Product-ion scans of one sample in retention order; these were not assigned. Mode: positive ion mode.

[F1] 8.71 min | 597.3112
142.951 | 24; 159.081 | 43; 171.208 | 25; 219.174 | 68; 331.131 | 100; 387.197 | 81; 448.966 | 19.

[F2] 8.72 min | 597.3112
219.220 | 33; 325.320 | 11; 353.262 | 19; 387.233 | 62; 423.374 | 14; 425.426 | 10; 437.354 | 12; 467.272 | 17; 477.267 | 16; 483.320 | 10; 485.371 | 13; 493.091 | 17; 507.362 | 22; 509.282 | 10; 512.202 | 16; 521.428 | 18; 536.742 | 16; 537.468 | 59; 538.553 | 15; 539.407 | 52; 541.354 | 24; 553.300 | 18; 561.425 | 17; 564.830 | 14; 565.549 | 11; 578.620 | 50; 579.568 | 100; 580.483 | 31.

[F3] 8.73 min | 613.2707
181.027 | 7; 189.032 | 5; 227.048 | 5; 245.095 | 9; 283.111 | 14; 313.121 | 100; 369.184 | 29; 501.146 | 9; 557.208 | 83; 613.272 | 39.

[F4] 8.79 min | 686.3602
323.170 | 5; 384.307 | 5; 431.147 | 13; 459.291 | 10; 496.331 | 12; 497.495 | 7; 540.890 | 5; 569.358 | 5; 583.953 | 5; 601.073 | 7; 605.255 | 4; 611.379 | 5; 626.454 | 10; 628.262 | 9; 630.370 | 15; 641.439 | 42; 650.478 | 8; 651.495 | 8; 668.489 | 31; 669.485 | 100.

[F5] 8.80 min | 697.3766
398.447 | 7; 567.287 | 7; 611.478 | 4; 637.546 | 16; 639.422 | 100; 640.279 | 4; 641.368 | 14; 653.419 | 4; 655.432 | 83; 665.655 | 4; 679.336 | 17; 680.582 | 9; 681.895 | 4; 697.380 | 61.

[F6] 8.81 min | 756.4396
538.204 | 12; 613.262 | 15; 669.335 | 100; 671.461 | 13; 673.395 | 4; 696.300 | 5; 697.349 | 8; 698.369 | 6; 703.542 | 5; 713.415 | 28; 720.680 | 5; 724.387 | 7; 738.552 | 13; 747.605 | 4.

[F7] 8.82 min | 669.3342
181.027 | 19; 245.095 | 8; 283.110 | 12; 313.121 | 33; 369.184 | 100; 501.147 | 4; 557.208 | 56; 613.272 | 91; 669.335 | 39.

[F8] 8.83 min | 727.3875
427.479 | 5; 443.045 | 5; 470.865 | 8; 488.391 | 8; 497.139 | 8; 559.608 | 17; 667.975 | 5; 669.431 | 100; 683.030 | 7; 684.648 | 5; 697.464 | 15.

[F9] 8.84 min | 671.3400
181.027 | 24; 182.030 | 5; 189.032 | 4; 197.058 | 6; 245.094 | 8; 246.098 | 6; 283.110 | 11; 284.114 | 11; 313.121 | 24; 314.125 | 22; 315.127 | 11; 363.173 | 10; 369.184 | 59; 370.187 | 89; 371.190 | 50; 419.237 | 6; 557.209 | 9; 558.212 | 47; 559.215 | 49; 575.352 | 5; 613.270 | 8; 614.275 | 76; 615.277 | 100; 671.339 | 58.

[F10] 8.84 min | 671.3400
369.189 | 4; 370.232 | 6; 558.260 | 5; 559.263 | 5; 575.397 | 8; 593.404 | 19; 613.474 | 15; 614.418 | 100; 615.319 | 91; 621.348 | 5; 639.378 | 12; 653.469 | 6.

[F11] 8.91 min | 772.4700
283.277 | 15; 545.385 | 16; 599.482 | 13; 622.278 | 13; 641.123 | 13; 642.408 | 18; 644.569 | 15; 656.405 | 13; 669.526 | 13; 683.455 | 13; 687.303 | 96; 691.287 | 12; 698.344 | 21; 709.483 | 12; 711.982 | 28; 712.652 | 37; 713.576 | 24; 714.464 | 52; 716.347 | 24; 726.919 | 16; 728.906 | 15; 734.564 | 12; 736.108 | 29; 737.316 | 32; 740.577 | 15; 753.851 | 28; 754.721 | 53; 755.587 | 100.

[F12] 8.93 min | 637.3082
337.025 | 7; 353.189 | 17; 393.088 | 18; 469.119 | 5; 525.180 | 39; 581.243 | 100.

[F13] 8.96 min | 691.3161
184.137 | 1; 311.176 | 1; 435.009 | 1; 558.397 | 1; 561.423 | 1; 603.351 | 1; 606.192 | 1; 607.043 | 1; 615.469 | 1; 631.251 | 2; 632.786 | 1; 633.453 | 2; 634.445 | 1; 635.341 | 1; 655.121 | 1; 672.918 | 3; 673.562 | 4; 674.446 | 3; 682.529 | 1; 691.313 | 100.

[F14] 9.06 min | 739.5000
219.146 | 30; 303.145 | 15; 521.366 | 100; 522.343 | 27; 602.464 | 5; 619.418 | 5; 655.396 | 8; 679.360 | 11; 681.431 | 5; 683.466 | 5; 721.507 | 13; 722.485 | 5.

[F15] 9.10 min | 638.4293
165.032 | 14; 241.063 | 6; 297.126 | 8; 298.130 | 6; 353.189 | 57; 354.192 | 65; 525.222 | 8; 526.161 | 4; 526.228 | 20; 581.284 | 21; 582.289 | 100.

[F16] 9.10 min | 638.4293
353.204 | 4; 354.174 | 5; 581.356 | 15; 582.290 | 100.

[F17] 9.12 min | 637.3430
165.032 | 14; 241.064 | 7; 297.126 | 12; 353.189 | 99; 393.088 | 5; 525.159 | 7; 525.226 | 23; 581.221 | 13; 581.287 | 91; 637.345 | 100.

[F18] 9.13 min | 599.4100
219.175 | 85; 220.178 | 100; 221.182 | 38.

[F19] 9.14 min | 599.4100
219.163 | 93; 220.149 | 100; 221.137 | 37; 525.234 | 4; 526.268 | 6; 581.386 | 28; 582.304 | 42.

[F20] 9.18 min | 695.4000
353.189 | 6; 581.281 | 17; 637.344 | 100; 695.397 | 48.

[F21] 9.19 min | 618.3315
92.024 | 6; 146.079 | 6; 181.039 | 7; 198.862 | 6; 219.923 | 5; 219.929 | 5; 332.906 | 6; 337.233 | 11; 338.268 | 12; 344.120 | 7; 400.194 | 8; 460.048 | 6; 562.295 | 27; 618.334 | 100.

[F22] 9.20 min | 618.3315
337.203 | 4; 338.269 | 15; 339.269 | 7; 362.996 | 7; 400.173 | 17; 490.723 | 5; 506.178 | 9; 525.329 | 4; 533.141 | 15; 544.256 | 7; 558.225 | 13; 560.416 | 6; 562.225 | 100; 574.356 | 11; 582.582 | 6; 586.556 | 5; 590.242 | 5; 600.318 | 28; 601.272 | 11.

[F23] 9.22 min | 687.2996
198.993 | 21; 331.087 | 26; 387.151 | 69; 519.112 | 16; 575.175 | 81; 631.238 | 100; 687.301 | 22.

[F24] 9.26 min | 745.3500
177.107 | 10; 362.258 | 8; 367.322 | 10; 370.431 | 9; 397.177 | 12; 435.696 | 8; 447.139 | 10; 450.169 | 11; 451.367 | 12; 526.267 | 10; 543.154 | 7; 568.285 | 7; 573.372 | 8; 633.408 | 10; 657.368 | 8; 659.366 | 40; 671.066 | 15; 684.583 | 20; 685.393 | 35; 686.327 | 26; 687.366 | 63; 701.611 | 54; 702.574 | 42; 726.845 | 12; 727.708 | 100; 728.597 | 72; 729.220 | 12; 745.349 | 54.

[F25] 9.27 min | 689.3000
198.993 | 12; 200.990 | 23; 239.048 | 5; 331.087 | 8; 332.091 | 7; 333.085 | 28; 387.151 | 15; 388.154 | 19; 389.148 | 68; 520.115 | 5; 521.110 | 17; 575.176 | 7; 576.178 | 26; 577.173 | 85; 632.241 | 29; 633.236 | 100; 689.300 | 19.

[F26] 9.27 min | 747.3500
353.031 | 12; 376.738 | 6; 419.234 | 6; 501.271 | 6; 503.258 | 8; 547.394 | 11; 603.386 | 11; 613.100 | 9; 617.490 | 12; 618.473 | 17; 627.302 | 6; 631.286 | 12; 644.962 | 6; 659.258 | 8; 662.238 | 13; 662.865 | 6; 673.376 | 6; 687.295 | 68; 688.356 | 37; 689.417 | 9; 690.965 | 14; 692.222 | 6; 703.523 | 7; 709.028 | 10; 725.383 | 9; 729.766 | 90; 730.443 | 100; 738.997 | 13.

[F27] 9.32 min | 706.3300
576.457 | 11; 577.316 | 29; 632.293 | 5; 633.384 | 16; 648.434 | 6; 662.024 | 4; 687.757 | 4; 688.697 | 9; 689.357 | 100.

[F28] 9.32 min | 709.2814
463.167 | 2; 651.323 | 25; 709.282 | 100.

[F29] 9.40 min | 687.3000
198.993 | 22; 331.087 | 26; 387.151 | 68; 519.112 | 16; 575.175 | 81; 631.238 | 100; 687.301 | 22.

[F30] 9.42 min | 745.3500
357.419 | 6; 371.194 | 4; 397.402 | 5; 443.290 | 5; 485.263 | 5; 503.299 | 4; 555.198 | 5; 615.406 | 10; 631.645 | 4; 657.784 | 5; 659.344 | 6; 660.451 | 34; 661.310 | 5; 663.471 | 6; 665.604 | 4; 684.974 | 7; 685.656 | 25; 686.950 | 11; 688.501 | 8; 701.466 | 7; 709.499 | 10; 713.579 | 6; 724.055 | 5; 727.545 | 100; 728.623 | 58.

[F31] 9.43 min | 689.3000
198.993 | 5; 200.990 | 18; 333.085 | 22; 387.151 | 8; 388.154 | 11; 389.147 | 61; 521.110 | 14; 576.178 | 11; 577.172 | 80; 632.239 | 13; 633.236 | 100; 689.299 | 23.

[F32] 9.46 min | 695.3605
184.012 | 49; 295.228 | 18; 320.817 | 18; 333.249 | 18; 397.273 | 22; 439.168 | 24; 463.544 | 21; 481.257 | 31; 493.177 | 26; 507.317 | 18; 545.165 | 25; 552.334 | 20; 553.407 | 23; 563.418 | 29; 565.507 | 20; 591.243 | 24; 593.406 | 21; 607.390 | 21; 610.629 | 43; 621.490 | 32; 635.226 | 100; 637.339 | 93; 639.381 | 38; 663.383 | 19; 664.853 | 24; 676.879 | 22; 677.488 | 79; 686.618 | 49.

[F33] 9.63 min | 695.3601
184.015 | 22; 307.307 | 13; 311.233 | 21; 345.280 | 15; 419.268 | 15; 448.899 | 17; 451.370 | 13; 479.364 | 17; 532.340 | 21; 545.295 | 14; 549.471 | 14; 558.203 | 13; 565.368 | 19; 579.367 | 16; 594.352 | 14; 607.376 | 24; 609.938 | 33; 621.532 | 12; 635.442 | 67; 636.808 | 27; 637.566 | 39; 639.545 | 33; 651.504 | 16; 659.398 | 28; 660.771 | 34; 663.633 | 22; 677.308 | 100; 678.444 | 42.

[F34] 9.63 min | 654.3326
329.098 | 10; 330.101 | 8; 409.065 | 10; 410.068 | 9; 541.159 | 14; 542.163 | 47; 597.222 | 13; 598.225 | 100; 637.307 | 22.

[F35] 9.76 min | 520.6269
309.208 | 7; 462.559 | 49; 503.244 | 100.

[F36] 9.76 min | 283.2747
97.101 | 5; 240.269 | 100; 283.277 | 54.

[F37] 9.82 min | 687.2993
147.118 | 7; 198.993 | 56; 199.997 | 6; 200.990 | 20; 239.048 | 9; 245.095 | 5; 275.025 | 5; 331.088 | 50; 332.091 | 21; 333.085 | 23; 387.151 | 100; 388.155 | 58; 389.149 | 55; 519.113 | 21; 520.117 | 16; 521.111 | 14; 575.176 | 85; 576.179 | 84; 577.173 | 65; 631.239 | 74; 632.243 | 100; 633.237 | 72; 687.302 | 12.

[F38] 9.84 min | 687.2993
576.665 | 29; 631.264 | 48; 632.113 | 100.

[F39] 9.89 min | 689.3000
198.993 | 8; 200.990 | 15; 331.087 | 5; 332.091 | 5; 333.085 | 19; 387.150 | 12; 388.154 | 17; 389.148 | 56; 520.115 | 4; 521.110 | 14; 575.176 | 6; 576.178 | 22; 577.173 | 74; 632.241 | 29; 633.236 | 100; 689.299 | 23.

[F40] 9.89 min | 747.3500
687.431 | 34; 688.371 | 51; 689.321 | 100.

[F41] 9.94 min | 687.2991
198.993 | 19; 331.087 | 23; 387.151 | 65; 519.112 | 15; 575.175 | 77; 631.238 | 100; 687.301 | 22.

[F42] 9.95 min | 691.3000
200.990 | 27; 201.994 | 6; 333.084 | 20; 334.088 | 19; 335.090 | 6; 389.148 | 44; 390.151 | 58; 391.154 | 22; 521.109 | 7; 522.113 | 15; 523.116 | 7; 577.173 | 22; 578.176 | 81; 579.178 | 53; 633.234 | 11; 634.239 | 100; 635.241 | 80; 691.305 | 23.

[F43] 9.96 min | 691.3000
578.268 | 5; 633.637 | 21; 634.390 | 100; 635.239 | 50.

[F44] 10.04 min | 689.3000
198.993 | 7; 200.990 | 15; 331.087 | 5; 332.091 | 5; 333.085 | 20; 387.151 | 11; 388.154 | 15; 389.148 | 58; 521.110 | 14; 575.175 | 5; 576.178 | 19; 577.173 | 72; 632.241 | 24; 633.236 | 100; 689.299 | 23.

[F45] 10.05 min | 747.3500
687.376 | 23; 688.296 | 48; 689.293 | 100; 729.595 | 11.

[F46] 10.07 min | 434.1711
237.041 | 26; 385.047 | 100; 416.977 | 41.

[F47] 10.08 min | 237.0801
105.070 | 4; 127.080 | 5; 135.136 | 7; 148.941 | 6; 152.083 | 5; 159.095 | 4; 173.062 | 5; 177.004 | 7; 179.166 | 31; 191.120 | 10; 193.222 | 5; 201.137 | 9; 219.106 | 100; 220.155 | 8.

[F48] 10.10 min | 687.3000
198.993 | 19; 331.087 | 23; 387.151 | 66; 519.112 | 15; 575.175 | 77; 631.238 | 100; 687.301 | 23.

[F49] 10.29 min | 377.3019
149.024 | 33; 157.826 | 19; 163.002 | 17; 235.065 | 43; 261.044 | 100; 279.055 | 95; 347.817 | 16.

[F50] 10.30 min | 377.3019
92.122 | 18; 123.156 | 9; 131.925 | 18; 133.138 | 6; 135.160 | 14; 149.055 | 11; 177.209 | 11; 195.201 | 28; 219.209 | 6; 233.218 | 6; 247.163 | 22; 261.206 | 26; 279.058 | 12; 289.317 | 12; 293.027 | 6; 295.005 | 6; 317.199 | 29; 319.294 | 19; 321.175 | 6; 331.317 | 10; 333.378 | 9; 335.230 | 9; 341.270 | 20; 342.157 | 6; 345.263 | 7; 349.145 | 10; 359.287 | 100; 360.273 | 15.

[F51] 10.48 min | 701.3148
198.993 | 20; 331.087 | 24; 387.150 | 72; 505.096 | 16; 533.127 | 8; 561.159 | 80; 589.190 | 54; 617.221 | 53; 645.253 | 100; 673.284 | 10; 701.316 | 31.

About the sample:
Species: Homo sapiens
Instrument: LTQ Velos ETD
Material: cerebrospinal fluid
Method: LC-MS/MS lipidomics, positive mode
Clinical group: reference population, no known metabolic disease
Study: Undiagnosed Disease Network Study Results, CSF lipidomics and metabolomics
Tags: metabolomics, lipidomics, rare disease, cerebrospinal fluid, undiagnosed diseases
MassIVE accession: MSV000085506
